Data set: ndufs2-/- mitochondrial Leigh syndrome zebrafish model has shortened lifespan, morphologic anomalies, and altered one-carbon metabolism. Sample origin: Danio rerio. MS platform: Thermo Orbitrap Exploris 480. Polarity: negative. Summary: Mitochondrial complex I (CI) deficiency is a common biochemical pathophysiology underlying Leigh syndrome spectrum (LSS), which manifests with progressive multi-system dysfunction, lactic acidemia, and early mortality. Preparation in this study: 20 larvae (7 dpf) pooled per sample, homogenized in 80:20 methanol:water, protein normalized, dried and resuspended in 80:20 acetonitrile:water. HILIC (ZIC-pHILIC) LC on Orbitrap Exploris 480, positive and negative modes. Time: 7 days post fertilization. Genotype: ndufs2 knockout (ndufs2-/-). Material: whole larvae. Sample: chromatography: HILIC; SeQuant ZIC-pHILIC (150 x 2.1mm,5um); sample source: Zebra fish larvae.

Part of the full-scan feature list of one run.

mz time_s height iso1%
143.035 671 2.1e5 -
289.462 671 1.7e5 -
562.938 671 1.4e5 -
442.018 673 1.6e6 12
543.966 673 1.6e6 11
117.020 673 1.4e6 -
155.002 673 1.2e6 -
116.072 673 8.2e5 -
532.969 673 6.7e5 37
559.940 673 5.6e5 -
191.023 673 5.0e5 19
272.472 673 4.1e5 -
302.483 673 4.0e5 -
271.975 673 4.0e5 34
663.913 673 3.4e5 25
565.948 673 3.2e5 20
301.986 673 3.2e5 40
161.010 673 2.1e5 -
551.948 673 1.7e5 -
544.455 673 1.5e5 -
295.997 673 1.5e5 33
88.041 674 8.6e5 -
565.936 674 5.2e5 23
149.010 674 3.5e5 -
581.922 674 2.4e5 -
291.084 674 2.4e5 -
554.945 674 2.2e5 34
292.976 674 2.1e5 -
581.909 674 1.9e5 -
463.987 674 1.8e5 -
301.984 676 3.1e5 -
343.995 676 1.9e5 -
462.068 677 4.3e5 16
230.530 677 2.7e5 -
261.073 677 1.7e5 -
580.032 680 5.2e5 -
497.067 680 2.6e5 -
85.005 681 5.0e5 -
277.003 683 5.5e5 12
155.002 684 1.2e6 -
289.011 684 4.2e5 21
231.993 684 3.5e5 -
134.048 684 2.7e5 -
601.010 686 8.0e5 19
204.034 686 4.6e5 -
402.996 686 3.9e5 -
638.966 686 3.9e5 13
622.992 686 3.2e5 21
616.984 686 3.1e5 18
248.024 687 8.2e5 8
432.972 687 3.4e5 -
191.017 687 2.2e5 -
122.025 687 1.5e5 -
237.008 688 1.2e6 7
147.030 688 3.6e5 -
294.030 690 4.3e5 -
360.971 690 1.7e5 -
208.935 693 7.7e5 -
210.932 693 3.1e5 -
235.954 693 2.1e5 -
286.913 693 2.1e5 -
376.101 693 1.4e5 -
131.083 694 2.4e5 -
155.002 696 1.2e6 -
362.085 698 2.2e5 -
128.036 700 1.9e6 -
262.956 700 1.6e5 -
122.025 700 1.5e5 -
112.052 701 1.8e6 -
134.895 701 7.4e5 -
174.955 701 1.6e5 -
158.994 703 2.1e5 -
178.973 706 2.4e5 -
116.973 706 1.4e5 -
221.025 707 1.0e6 -
156.991 707 8.1e5 -
122.025 707 1.7e5 -
232.980 710 1.8e5 -
172.958 712 2.0e6 -
116.072 712 7.0e5 -
232.925 712 4.2e5 -
141.017 713 2.0e6 -
293.177 713 3.5e5 -
350.861 714 1.0e6 22
137.004 714 3.9e5 -
270.889 714 3.5e5 -
135.895 714 2.5e5 -
196.905 716 8.2e5 -
117.929 717 7.6e5 10
116.072 717 6.2e5 -
118.927 719 2.6e5 -
114.934 720 3.7e5 -
250.999 720 2.7e5 -
216.854 720 1.4e5 -
112.052 722 2.0e6 -
128.036 722 1.9e6 -
196.903 722 8.9e5 -
88.041 722 8.4e5 -
281.249 722 8.2e5 -
136.892 722 6.5e5 -
196.906 722 1.8e5 -
192.912 723 1.4e6 -
273.884 723 1.2e6 14
196.911 723 4.4e5 -
154.948 723 3.9e5 -
274.880 723 3.2e5 24
209.010 723 3.0e5 -
323.147 723 2.3e5 -
292.959 726 1.8e5 -
156.991 727 8.5e5 -
328.926 727 4.1e5 -
114.934 727 3.0e5 -
179.015 729 1.8e6 -
194.909 729 2.1e5 -
173.958 729 1.9e5 -
112.938 730 1.0e6 -
130.088 730 9.5e5 -
241.218 730 5.1e5 -
172.958 733 1.8e6 -
194.909 735 1.4e5 -
406.903 736 5.0e5 23
250.948 736 1.8e5 -
179.015 737 1.8e6 -
112.938 737 1.4e6 -
111.009 737 1.0e6 -
117.020 737 8.5e5 -
270.102 737 2.6e5 -
110.940 737 1.7e5 -
246.992 737 1.7e5 -
293.998 737 1.5e5 -
256.237 739 2.2e6 -
372.971 739 2.1e5 -
169.015 739 2.1e5 -
122.025 739 1.6e5 -
386.009 739 1.5e5 -
364.027 740 6.4e5 -
434.008 740 6.0e5 -
380.001 740 5.1e5 -
134.048 740 3.1e5 -
360.017 740 2.1e5 -
745.036 740 1.9e5 -
366.003 740 1.7e5 -
461.991 740 1.4e5 -
155.002 742 1.3e6 -
130.088 742 1.1e6 -
101.025 742 1.0e6 -
420.988 742 9.8e5 42
210.992 742 7.7e5 -
159.528 742 5.6e5 -
502.014 742 3.8e5 -
535.997 742 2.6e5 -
401.980 742 1.9e5 -
586.219 742 1.8e5 -
98.967 742 1.6e5 -
221.025 743 1.7e6 -
172.062 743 1.3e6 13
424.037 743 1.2e6 12
417.994 743 7.2e5 -
269.249 743 5.9e5 -
380.030 743 5.5e5 -
294.994 743 5.0e5 -
328.049 743 4.1e5 -
258.063 743 3.8e5 -
226.777 743 2.4e5 -
1028.150 743 2.2e5 -
402.054 743 2.1e5 -
254.982 743 1.8e5 -
298.248 743 1.7e5 -
214.073 743 1.5e5 -
80.016 743 1.4e5 -
110.025 745 1.2e6 -
321.060 745 8.3e5 -
687.074 745 7.4e5 27
362.032 745 6.0e5 -
440.009 745 5.4e5 -
1006.168 745 5.0e5 41
423.040 745 3.5e5 38
127.015 745 3.5e5 -
198.041 745 3.4e5 -
1022.142 745 3.3e5 64
984.185 745 3.1e5 36
110.024 745 3.0e5 -
1000.160 745 2.7e5 -
362.019 745 2.5e5 -
665.079 745 2.0e5 -
418.031 745 1.9e5 -
227.166 745 1.8e5 -
171.020 745 1.7e5 -
297.281 745 1.6e5 -
228.206 745 1.6e5 -
270.216 745 1.6e5 -
440.022 745 1.4e5 -
128.036 746 2.1e6 9
179.015 746 2.1e6 -
685.097 746 1.7e6 32
701.071 746 1.3e6 31
665.091 746 1.2e6 26
707.079 746 5.3e5 21
303.050 746 5.2e5 -
80.016 746 3.1e5 -
703.048 746 3.1e5 37
197.065 746 2.5e5 -
1044.124 746 2.5e5 54
685.085 746 2.3e5 -
1030.126 746 1.9e5 -
1008.143 746 1.9e5 -
194.044 746 1.5e5 -
112.986 747 1.0e6 -
241.218 747 6.5e5 -
717.045 747 3.0e5 -
739.027 747 2.4e5 -
213.187 747 1.7e5 -
491.016 747 1.5e5 -
320.068 749 1.3e6 33
302.057 749 6.0e5 -
723.053 749 5.5e5 29
146.046 749 3.8e5 -
320.074 749 3.2e5 -
302.060 749 2.4e5 -
217.055 749 2.3e5 -
242.031 749 1.9e5 -
302.065 749 1.5e5 -
157.051 749 1.5e5 -
157.062 749 1.5e5 -
119.035 750 5.4e5 -
320.071 750 5.0e5 -
238.034 750 1.7e5 -
138.020 750 1.6e5 -
281.249 752 8.8e5 -
87.009 752 5.3e5 -
490.127 752 4.8e5 -
124.041 752 4.2e5 -
344.021 752 3.0e5 -
709.056 752 2.0e5 -
395.975 752 1.5e5 -
117.020 753 8.7e5 -
121.030 753 8.4e5 9
147.030 753 3.0e5 -
287.111 753 1.8e5 -
85.030 753 1.8e5 -
247.089 753 1.7e5 -
255.236 753 1.7e5 -
111.009 755 1.4e6 5
116.072 755 8.0e5 -
88.041 755 7.6e5 -
134.048 755 2.5e5 -
205.078 755 1.6e5 -
137.036 755 1.5e5 -
323.038 755 1.4e5 -
284.042 756 2.0e6 -
133.015 756 7.1e5 -
173.010 756 4.6e5 -
149.010 756 4.2e5 -
196.977 756 3.0e5 -
191.023 756 2.7e5 -
745.035 756 2.0e5 -
343.995 756 1.6e5 -
462.004 756 1.4e5 -
283.268 756 1.4e5 -
179.015 757 1.9e6 -
253.218 757 5.7e5 -
293.177 757 4.5e5 22
457.021 757 2.3e5 -
512.109 757 1.9e5 -
327.182 757 1.6e5 -
782.991 757 1.4e5 -
146.096 759 1.6e5 -
164.036 760 1.5e5 -
319.064 762 8.5e5 -
406.903 762 5.7e5 23
224.166 762 2.0e5 -
243.076 762 1.9e5 -
185.091 762 1.9e5 -
208.065 762 1.9e5 -
208.935 763 9.4e5 -
122.025 763 1.8e5 -
176.057 763 1.4e5 -
195.906 765 7.9e5 -
313.187 765 7.4e5 12
210.932 765 4.1e5 -
154.063 766 3.0e5 -
99.009 766 2.8e5 -
196.905 768 1.8e5 -
272.884 769 1.4e6 -
232.925 769 5.7e5 -
192.912 769 2.7e5 -
273.884 769 2.4e5 -
196.903 769 2.1e5 -
309.172 769 2.0e5 -
286.913 769 2.0e5 -
350.861 769 1.6e5 29
154.948 770 4.9e5 -
227.102 772 6.2e5 -
277.003 772 1.4e5 -
284.268 773 2.0e6 -
116.929 775 1.3e6 -
257.972 775 1.1e6 -
173.958 778 2.7e5 -
178.015 779 4.0e5 -
341.192 779 2.1e5 -
258.975 779 1.6e5 -
112.052 780 1.4e6 -
255.108 782 6.5e5 10
221.025 783 1.8e6 -
122.025 783 1.5e5 -
257.972 785 2.0e6 -
131.083 785 2.3e5 -
270.008 785 2.3e5 -
284.269 789 1.7e6 -
505.980 789 3.8e5 -
232.980 789 2.6e5 -
174.955 789 1.7e5 -
426.023 789 1.5e5 -
122.025 789 1.4e5 -
252.486 790 2.2e5 -
112.052 795 1.5e6 -
238.892 798 4.1e5 -
187.121 805 5.2e5 10
221.025 806 2.0e6 -
112.052 806 1.5e6 -
388.893 806 1.9e5 -
122.025 806 1.6e5 -
174.955 813 1.5e5 -
449.106 815 1.6e5 -
191.020 816 2.2e6 -
172.958 816 2.1e6 -
201.026 818 8.7e5 -
269.249 821 4.8e5 -
116.973 822 1.5e5 -
181.010 822 1.4e5 -
99.007 826 5.4e5 -
174.955 826 1.4e5 -
191.020 828 2.0e6 -
172.958 828 2.0e6 -
128.036 828 1.4e6 -
156.991 828 8.6e5 -
241.218 828 5.3e5 -
235.954 828 1.8e5 -
119.035 831 4.3e5 -
122.025 831 1.8e5 -
262.956 831 1.7e5 -
141.017 832 2.1e6 -
221.025 832 2.1e6 -
328.926 832 5.8e5 -
155.002 833 1.1e6 -
283.268 835 2.6e5 -
128.011 836 2.2e6 6
223.021 836 1.5e5 -
272.884 841 6.2e5 -
256.992 841 4.6e5 -
128.036 842 1.6e6 -
112.052 842 1.6e6 -
151.062 844 3.8e5 -
122.025 844 1.6e5 -
250.948 846 2.8e5 -
112.052 848 1.4e6 -
130.088 849 7.1e5 -
128.036 851 1.5e6 -
155.002 851 1.0e6 -
88.041 851 6.0e5 -
99.009 851 2.6e5 -
122.025 851 1.6e5 -
191.020 852 1.8e6 -
272.884 852 7.7e5 -
208.935 852 5.4e5 -
172.958 856 2.0e6 -
137.004 856 6.0e5 -
214.981 856 4.0e5 -
221.025 859 2.1e6 -
263.036 859 1.5e5 -
406.903 861 6.2e5 -
227.202 861 4.0e5 -
122.025 861 1.7e5 -
203.057 864 2.2e6 -
222.029 864 1.5e5 -
284.269 865 1.7e6 -
292.959 865 3.1e5 -
201.026 867 9.1e5 -
94.993 867 1.7e5 -
221.025 868 2.2e6 -
128.011 868 2.1e6 -
128.036 868 1.2e6 -
112.052 868 1.2e6 -
117.020 868 5.7e5 -
119.035 868 4.6e5 -
227.202 868 3.9e5 -
99.009 868 2.2e5 -
